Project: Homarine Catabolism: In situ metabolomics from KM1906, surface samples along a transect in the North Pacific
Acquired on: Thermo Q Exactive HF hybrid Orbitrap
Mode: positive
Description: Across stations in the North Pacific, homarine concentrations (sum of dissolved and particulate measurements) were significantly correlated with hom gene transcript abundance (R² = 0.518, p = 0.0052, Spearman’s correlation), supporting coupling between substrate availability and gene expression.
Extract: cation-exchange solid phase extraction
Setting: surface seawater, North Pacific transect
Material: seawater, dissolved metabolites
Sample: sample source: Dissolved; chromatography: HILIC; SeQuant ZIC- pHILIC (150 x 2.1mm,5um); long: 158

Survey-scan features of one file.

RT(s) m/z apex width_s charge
3 73.065 4.7e5 5 -
3 91.055 4.2e5 4 -
3 71.050 2.3e5 6 -
3 169.122 1.6e5 6 -
3 151.112 1.5e5 7 -
4 214.090 4.9e7 4 1
4 231.116 6.9e6 3 1
4 158.027 2.8e6 4 1
4 141.000 1.4e6 4 -
4 61.040 1.3e6 4 -
4 95.050 1.1e6 4 -
4 212.074 1.1e6 4 -
4 60.045 8.3e5 4 -
4 228.069 8.0e5 5 1
4 102.092 6.5e5 4 -
4 89.035 5.7e5 6 -
4 210.058 4.3e5 5 -
4 77.039 2.0e5 6 -
4 230.085 1.9e5 6 -
4 97.065 1.3e5 7 -
4 219.048 1.3e5 5 -
4 226.053 1.2e5 6 -
4 105.045 9.8e4 6 -
5 113.108 1.9e8 3 -
5 74.097 1.2e8 3 1
5 157.134 5.2e7 3 -
5 96.081 4.4e7 3 -
5 88.076 2.7e7 3 1
5 132.102 2.1e7 3 1
5 114.092 1.7e7 3 -
5 116.107 1.6e7 3 -
5 184.181 1.3e7 3 -
5 98.097 1.1e7 3 -
5 112.076 1.0e7 3 1
5 100.113 7.7e6 3 -
5 70.066 7.0e6 3 -
5 158.165 5.2e6 3 -
5 87.092 4.6e6 6 -
5 130.086 4.0e6 3 -
5 131.118 3.8e6 6 1
5 156.150 2.3e6 3 -
5 144.138 1.4e6 3 -
5 85.077 1.3e6 6 -
5 94.066 1.3e6 4 -
5 86.061 1.2e6 4 -
5 259.148 1.1e6 4 1
5 90.092 1.0e6 3 -
5 142.123 9.3e5 3 -
5 86.097 6.0e5 3 -
5 80.050 5.8e5 5 -
5 172.144 4.3e5 3 -
5 119.069 3.6e5 6 -
5 118.123 3.5e5 3 -
5 84.081 3.4e5 4 -
5 109.076 3.1e5 3 -
5 143.118 2.5e5 3 -
5 128.144 2.4e5 3 -
5 82.066 1.9e5 4 -
5 174.113 1.9e5 3 -
5 186.149 1.8e5 3 -
5 133.097 1.4e5 4 -
5 123.515 1.3e5 7 -
5 122.059 1.3e5 7 -
5 81.071 1.2e5 7 -
5 170.027 1.2e5 5 -
6 72.081 6.6e7 4 -
6 89.108 9.7e5 11 -
6 139.018 3.5e5 4 -
6 62.982 2.9e5 5 -
6 73.078 1.4e5 4 -
6 101.071 1.3e5 6 -
6 234.918 1.2e5 6 -
6 227.523 1.2e5 5 -
6 168.946 1.0e5 5 -
7 128.954 1.4e6 5 -
7 144.928 1.5e5 5 -
7 93.022 1.1e5 24 -
9 383.400 2.7e5 21 1
10 369.135 9.6e4 34 -
11 339.264 4.1e5 85 1
11 194.085 3.5e5 67 -
11 324.077 2.8e5 25 -
11 520.356 1.9e5 17 1
12 108.081 1.5e5 21 -
13 296.046 4.0e6 84 -
13 341.104 8.6e5 84 1
13 284.197 4.3e5 82 1
13 269.035 3.5e5 84 -
14 136.022 1.2e5 33 -
14 257.153 9.1e4 59 -
20 100.076 3.8e5 26 -
20 286.117 1.6e5 79 -
20 130.159 1.4e5 33 -
22 297.050 1.6e5 84 -
22 95.025 1.3e5 23 -
39 95.025 1.4e5 10 -
40 86.061 1.5e5 42 -
41 125.071 2.1e5 49 -
41 112.062 1.0e5 20 -
43 95.024 1.4e5 5 -
44 81.045 1.0e5 299 -
64 95.025 1.5e5 46 -
65 84.064 1.6e5 64 -
73 112.062 1.9e5 14 -
85 130.159 1.5e5 148 -
85 241.059 9.2e4 93 -
91 460.270 4.9e5 10 1
91 432.238 4.6e5 11 1
91 415.212 2.9e5 10 1
93 169.086 2.8e5 7 1
93 246.149 2.0e5 9 1
93 288.217 1.3e5 7 1
93 177.055 1.1e5 9 -
93 243.159 9.9e4 8 -
93 236.113 5.7e5 8 1
93 159.065 2.0e5 9 -
93 62.061 1.6e5 62 -
93 223.097 9.9e4 10 -
94 309.041 1.4e5 32 -
94 222.170 1.3e5 8 -
94 87.045 1.1e5 12 -
95 234.077 3.0e5 116 -
95 317.153 2.3e5 12 -
95 205.144 1.4e5 9 -
95 261.143 9.2e4 17 -
96 367.094 2.6e5 10 -
96 272.095 1.7e5 11 1
96 289.122 1.4e5 10 -
98 202.144 1.2e5 8 -
98 183.078 1.2e5 8 -
98 252.181 1.1e5 8 -
98 192.138 9.0e4 10 -
99 214.090 1.5e7 18 1
99 259.148 2.1e6 17 1
99 231.116 2.1e6 17 1
99 163.075 1.1e6 10 1
99 239.128 9.9e5 9 1
99 158.027 7.1e5 17 1
99 124.087 6.6e5 97 -
99 284.186 3.3e5 13 1
99 101.060 2.2e5 11 -
99 181.122 1.6e5 13 1
99 235.154 1.4e5 8 -
99 191.164 1.4e5 11 -
99 272.143 1.3e5 8 -
99 185.117 1.1e5 6 -
99 230.175 1.0e5 12 -
99 109.065 9.7e4 20 -
100 228.069 2.2e6 8 1
100 245.096 6.1e5 8 1
100 250.051 3.2e5 5 1
100 158.154 3.1e5 10 1
100 272.186 1.9e5 8 -
100 183.138 9.1e4 13 -
100 252.217 8.8e4 7 -
101 199.181 2.6e6 10 1
101 273.127 1.3e6 8 1
101 217.107 6.9e5 8 1
101 207.159 4.9e5 7 1
101 300.217 3.4e5 7 1
101 224.186 3.0e5 6 -
101 234.134 2.6e5 8 -
101 255.159 2.3e5 9 -
101 272.970 1.8e5 27 -
102 105.034 4.6e5 11 1
102 173.081 1.6e5 8 -
102 262.165 1.0e5 8 -
103 163.133 2.4e7 6 1
103 180.159 7.7e6 6 1
103 107.071 2.2e6 6 1
103 149.060 2.0e6 8 1
103 211.097 9.4e5 8 -
103 89.060 8.5e5 6 -
103 228.123 2.1e5 8 -
103 144.138 2.0e5 8 -
103 101.097 1.9e5 7 -
103 115.076 1.4e5 9 -
104 208.191 7.1e5 6 1
104 251.185 5.7e5 8 1
104 130.086 5.5e5 7 -
104 256.155 3.1e5 9 1
104 169.122 1.7e5 12 -
104 83.086 1.6e5 7 -
104 148.097 1.4e5 6 -
104 208.155 1.5e5 6 -
104 191.128 1.4e5 17 -
104 91.042 1.1e5 15 -
105 118.065 8.6e6 12 1
105 210.058 5.1e5 8 1
105 95.050 2.6e5 15 -
105 481.144 2.1e5 6 1
105 135.097 1.6e5 6 -
105 333.148 1.3e5 10 -
105 293.093 1.2e5 7 -
105 288.138 1.1e5 10 -
105 123.117 1.1e5 17 -
105 97.065 9.5e4 23 -
105 77.039 9.1e4 6 -
105 274.048 8.8e4 8 -
106 171.149 1.1e7 8 1
106 230.085 1.0e7 7 1
106 275.142 9.8e6 7 1
106 212.074 3.4e6 7 1
106 170.027 2.1e6 7 1
106 252.067 1.4e6 8 1
106 141.000 1.1e6 12 1
106 92.037 8.2e5 511 -
106 247.111 6.4e5 6 1
106 73.065 3.8e5 7 -
106 213.160 1.9e5 10 -
106 303.174 1.7e5 8 1
106 204.102 1.6e5 9 -
106 274.201 1.2e5 12 -
106 166.144 1.2e5 6 -
106 268.041 1.2e5 11 -
106 89.072 1.1e5 10 -
106 146.118 1.0e5 7 -
107 196.170 1.1e7 10 1
107 198.185 4.7e6 11 1
107 111.092 8.9e5 5 -
107 149.117 4.2e5 6 1
107 246.170 2.5e5 6 -
107 183.102 2.2e5 9 -
107 155.107 1.9e5 10 -
107 91.055 1.4e5 35 -
108 212.165 7.0e5 10 -
108 241.228 1.6e5 10 -
108 95.025 1.5e5 100 -
108 109.102 1.4e5 16 -
108 141.091 1.4e5 9 -
108 237.196 1.3e5 9 -
108 379.332 1.3e5 7 -
108 230.140 1.1e5 42 -
109 194.154 1.3e6 10 1
109 229.228 3.2e5 9 -
109 135.097 1.7e5 4 -
109 432.280 1.2e5 10 -
110 184.170 5.1e7 10 1
110 225.196 4.7e5 11 1
110 367.332 3.9e5 7 1
110 156.138 2.5e5 11 -
110 238.201 2.2e5 6 -
110 153.091 2.1e5 9 -
110 268.180 1.3e5 9 -
110 112.062 1.1e5 14 -
110 111.081 1.1e5 11 -
110 186.149 9.7e4 17 -
110 159.102 9.1e4 6 -
110 258.170 8.9e4 9 -
111 193.144 1.0e6 6 1
111 210.170 6.1e5 5 1
111 142.123 5.2e5 14 1
111 131.118 4.7e5 15 -
111 388.254 2.5e5 8 1
111 84.064 1.9e5 261 -
111 152.128 1.5e5 5 -
111 117.091 1.4e5 8 -
112 135.102 7.6e5 5 1
112 96.081 6.8e5 224 -
112 98.097 1.8e5 188 -
112 216.160 1.1e5 8 -
112 159.113 1.1e5 6 -
112 210.149 1.0e5 12 -
113 165.113 2.6e5 7 -
113 347.243 2.6e5 8 -
113 198.149 2.1e5 15 1
113 182.139 1.8e5 5 -
113 346.175 1.2e5 14 -
113 128.107 1.1e5 12 -
113 302.185 1.1e5 9 -
114 344.228 2.8e5 7 1
114 89.108 2.4e5 14 -
114 134.090 2.3e5 12 -
114 345.169 1.5e5 9 -
114 348.249 1.1e5 10 1
114 157.134 1.3e6 10 1
114 284.174 8.9e4 14 -
116 166.086 2.3e6 7 1
116 125.060 8.7e4 9 -
117 300.202 2.7e5 7 1
117 154.086 1.3e5 7 -
117 126.092 1.3e5 10 -
118 196.155 2.8e5 6 1
118 143.107 2.0e5 8 -
118 283.175 1.1e5 7 -
118 286.154 1.1e5 15 1
119 167.107 3.3e5 12 1
119 185.117 2.2e5 11 -
119 224.186 1.1e5 7 -
119 285.147 1.1e5 10 -
119 107.086 1.0e5 43 -
120 179.128 1.1e6 8 1
120 151.092 3.2e5 8 1
120 248.186 2.2e5 9 -
120 128.954 1.7e5 19 -
122 239.149 4.6e5 6 1
122 256.176 2.2e5 6 1
122 161.117 1.1e5 10 -
123 100.076 1.6e6 6 1
123 190.050 1.7e5 10 -
125 172.133 1.5e5 14 -
125 152.128 8.5e5 6 1
125 135.102 6.5e5 6 -
125 341.104 5.1e5 317 -
125 117.091 2.4e5 6 -
125 117.103 2.0e5 6 -
125 286.012 9.6e4 10 -
126 289.122 1.0e6 6 1
126 302.196 2.9e5 7 1
126 244.064 2.2e5 6 -
126 155.118 1.9e5 6 -
126 291.137 1.5e5 8 -
126 261.090 1.1e5 6 -
126 344.207 8.9e4 8 -
127 114.092 1.8e7 6 1
127 195.123 1.2e6 6 1
127 212.149 2.9e5 6 -
127 536.210 2.5e5 6 1
127 219.057 2.3e5 6 -
127 103.087 1.0e5 7 -
128 143.118 1.2e5 7 -
128 520.356 1.1e5 7 1
129 111.092 9.4e5 302 -
129 149.023 3.6e5 9 1
129 138.091 9.9e4 13 -
129 166.098 9.4e4 450 -
130 135.097 3.4e6 6 1
130 200.165 9.6e5 13 1
130 136.100 2.9e5 6 -
130 134.090 2.4e5 7 -
130 268.061 1.1e5 11 -
130 244.986 1.1e5 10 -
130 245.222 1.0e5 8 -
131 182.154 9.2e5 7 1
133 202.180 2.3e6 6 1
133 146.060 7.2e5 5 1
133 158.118 1.8e5 9 -
133 154.050 1.6e5 6 -
134 227.175 7.8e5 5 1
134 187.144 3.9e5 4 -
134 169.102 3.5e5 6 -
134 151.092 3.4e5 6 -
134 170.118 2.2e5 6 -
134 239.082 2.2e5 6 -
134 95.086 1.8e5 5 -
134 124.076 1.3e5 6 -
134 188.128 1.3e5 18 -
134 155.107 1.3e5 6 -
134 150.085 1.2e5 5 -
134 172.076 1.1e5 5 -
134 98.061 9.4e4 6 -
134 224.071 9.1e4 5 -
135 151.097 2.6e6 4 1
135 168.123 1.6e6 4 -
135 174.055 1.5e6 4 1
135 239.139 1.4e6 5 1
135 284.197 8.8e5 4 1
135 88.040 7.9e5 5 -
135 150.076 6.4e5 5 -
135 198.149 3.9e5 5 -
135 166.086 3.5e5 4 -
135 216.160 3.1e5 4 -
135 130.086 2.9e5 6 -
135 144.102 2.0e5 6 -
135 214.050 1.8e5 5 -
135 200.071 1.8e5 4 -
135 188.071 1.8e5 4 -
135 169.086 1.7e5 4 -
135 232.154 1.6e5 4 -
135 186.113 1.6e5 5 -
135 89.060 1.6e5 4 -
135 172.097 1.5e5 8 -
135 196.154 1.5e5 4 -
135 171.102 1.4e5 7 -
135 147.055 1.4e5 6 -
135 180.102 1.3e5 6 -
135 156.102 1.3e5 6 -
135 261.121 1.2e5 5 -
135 200.128 1.0e5 8 -
135 154.086 1.0e5 6 -
135 195.134 9.4e4 4 -
135 141.113 9.1e4 23 -
135 208.097 9.0e4 5 -
136 247.167 4.8e6 5 1
136 124.087 2.3e6 5 1
136 184.133 1.7e5 5 -
136 202.144 1.2e5 6 -
136 217.107 1.1e5 8 -
136 206.140 1.0e5 5 -
136 110.060 9.4e4 13 -
137 119.061 1.7e5 12 -
137 62.061 3.6e5 229 -
137 86.061 2.0e5 178 -
137 152.071 9.0e4 9 -
138 89.108 3.0e5 170 -
140 225.207 1.5e5 39 -
141 125.071 4.1e5 14 -
141 131.118 4.0e5 40 -
141 128.954 3.1e5 37 -
141 112.062 1.1e5 17 -
